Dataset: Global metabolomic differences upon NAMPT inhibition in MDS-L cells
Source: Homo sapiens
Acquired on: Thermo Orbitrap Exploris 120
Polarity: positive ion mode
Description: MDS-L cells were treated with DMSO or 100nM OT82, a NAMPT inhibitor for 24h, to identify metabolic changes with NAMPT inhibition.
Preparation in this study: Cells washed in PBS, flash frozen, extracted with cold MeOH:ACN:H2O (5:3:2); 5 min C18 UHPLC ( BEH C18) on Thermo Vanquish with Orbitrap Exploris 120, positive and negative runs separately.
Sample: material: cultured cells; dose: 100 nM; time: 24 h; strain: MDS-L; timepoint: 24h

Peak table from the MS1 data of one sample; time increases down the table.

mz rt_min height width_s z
269.211 1.48 4.1e4 59 -
90.009 1.48 2.1e5 47 -
99.531 1.49 2.9e5 51 -
68.993 1.49 1.3e5 42 -
198.001 1.49 3.9e4 32 -
200.000 1.49 3.3e4 24 -
180.990 1.50 6.6e4 52 -
299.062 1.50 4.6e4 47 -
224.988 1.50 4.7e4 29 -
126.055 1.51 1.4e5 61 -
112.520 1.51 6.3e4 3 -
159.065 1.51 3.1e4 53 -
120.089 1.52 5.9e4 56 -
278.872 1.52 3.2e4 11 -
69.994 1.52 3.0e4 15 -
129.055 1.52 6.6e4 46 -
105.016 1.52 3.5e4 30 -
139.963 1.52 6.4e4 49 -
292.877 1.52 4.1e4 9 -
110.522 1.53 1.4e5 16 -
101.011 1.54 6.4e4 6 -
213.960 1.54 3.5e4 20 -
83.536 1.55 9.7e4 46 -
120.027 1.55 4.2e4 10 -
172.996 1.55 3.1e4 8 -
361.222 1.56 1.8e5 65 -
128.071 1.56 7.5e4 65 -
146.053 1.56 4.5e4 57 -
287.889 1.56 3.1e4 14 -
280.900 1.56 3.1e4 4 -
117.055 1.57 8.8e4 53 -
112.520 1.57 5.9e4 2 -
99.056 1.57 3.0e4 50 -
221.941 1.57 4.5e4 18 -
201.927 1.57 3.0e4 8 -
185.965 1.58 5.1e4 16 -
231.970 1.58 3.3e4 14 -
239.952 1.58 3.0e4 15 -
144.938 1.59 3.0e4 27 -
606.921 1.59 5.1e4 52 -
167.055 1.59 3.3e4 48 -
205.928 1.59 3.2e4 17 -
167.977 1.59 2.9e4 28 -
285.400 1.60 3.0e4 15 -
110.522 1.60 1.1e5 2 -
203.931 1.60 4.3e4 19 -
102.055 1.61 1.5e5 67 -
157.974 1.62 3.2e4 32 -
113.060 1.63 4.8e4 56 -
183.101 1.64 3.0e4 13 -
124.039 1.66 1.2e5 66 -
177.975 1.66 3.0e4 10 -
103.039 1.66 1.6e5 51 -
115.039 1.66 1.0e5 56 -
112.520 1.67 4.3e4 4 -
156.066 1.67 3.3e4 56 -
99.044 1.67 7.8e4 55 -
110.522 1.68 1.2e5 5 -
133.905 1.68 5.1e4 13 -
86.506 1.68 3.1e4 10 -
127.039 1.69 4.5e5 67 -
112.039 1.70 3.2e4 41 -
194.118 1.70 3.8e5 2 1
99.011 1.70 6.8e4 11 -
101.012 1.70 6.3e4 3 -
210.112 1.70 4.8e4 5 -
140.071 1.70 3.1e4 12 -
114.055 1.71 7.1e4 65 -
129.055 1.71 5.9e4 7 -
283.370 1.71 3.0e4 4 -
220.118 1.72 4.8e5 2 1
247.167 1.72 4.4e5 2 1
119.528 1.72 1.5e5 53 -
242.100 1.72 8.7e4 2 -
312.132 1.72 7.4e4 1 -
173.078 1.72 2.5e5 1 -
316.804 1.72 1.1e5 1 -
178.123 1.72 6.4e4 2 -
151.097 1.72 4.2e4 1 -
208.133 1.73 4.6e4 1 -
131.974 1.73 3.2e5 53 -
243.183 1.73 1.4e5 1 2
384.772 1.73 6.7e4 1 -
184.058 1.73 6.4e4 4 -
118.050 1.73 5.0e4 61 -
256.850 1.74 1.8e5 1 3
302.196 1.74 1.4e5 1 -
351.243 1.74 7.9e4 1 -
221.170 1.74 7.6e4 1 -
178.991 1.74 6.0e4 54 -
230.140 1.74 5.4e4 1 -
100.112 1.74 4.1e4 30 -
827.923 1.74 4.4e5 1 3
709.649 1.74 2.6e5 1 -
263.684 1.74 1.9e5 1 -
623.569 1.74 1.8e5 1 -
99.013 1.74 1.4e5 52 -
263.935 1.74 1.3e5 1 -
267.784 1.74 1.2e5 1 -
242.175 1.74 7.4e4 1 -
